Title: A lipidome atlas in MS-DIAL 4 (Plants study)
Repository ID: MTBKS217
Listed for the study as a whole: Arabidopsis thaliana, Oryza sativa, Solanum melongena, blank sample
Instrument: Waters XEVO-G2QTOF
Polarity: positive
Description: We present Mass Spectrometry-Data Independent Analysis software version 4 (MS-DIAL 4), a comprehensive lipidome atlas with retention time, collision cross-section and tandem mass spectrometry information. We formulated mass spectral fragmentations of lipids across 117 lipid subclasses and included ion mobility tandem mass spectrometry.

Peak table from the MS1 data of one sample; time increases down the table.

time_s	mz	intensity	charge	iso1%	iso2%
591	740.711	3.1e2	-	-	-
591	420.318	3.0e2	-	-	-
591	806.784	3.0e2	-	-	-
591	758.557	2.8e2	-	-	-
591	1009.878	1.6e3	-	-	-
591	151.101	8.4e2	-	-	-
591	998.688	7.8e2	-	-	-
591	537.444	6.4e2	-	-	-
591	1061.916	6.2e2	-	-	-
591	794.770	5.4e2	-	-	-
591	860.806	4.9e2	-	-	-
591	1064.929	4.5e2	-	-	-
591	688.497	4.1e2	-	-	-
591	712.495	3.5e2	-	-	-
591	338.339	3.4e2	-	-	-
592	125.110	5.9e2	-	-	-
592	796.775	5.6e2	-	-	-
592	199.173	5.4e2	-	-	-
592	419.311	3.6e2	-	-	-
592	114.094	3.5e2	-	-	-
592	1006.874	2.7e2	-	-	-
593	1008.893	2.5e3	-	-	-
593	976.883	1.5e3	-	-	-
593	1039.718	1.2e3	1	88	-
593	1037.729	1.1e3	-	-	-
593	1049.954	6.0e2	-	-	-
593	955.807	3.3e2	-	-	-
593	118.085	2.8e2	-	-	-
593	1039.730	1.7e3	1	60	-
593	884.816	1.1e3	1	77	-
593	913.764	5.5e2	-	-	-
593	1050.912	5.1e2	-	-	-
593	1019.893	4.8e2	-	-	-
593	1065.941	3.2e2	-	-	-
595	937.819	1.9e3	1	40	-
595	953.797	1.5e3	-	-	-
595	1038.730	1.2e3	-	-	-
595	251.185	1.0e3	-	-	-
595	1023.897	8.7e2	1	101	-
595	1004.894	6.5e2	-	-	-
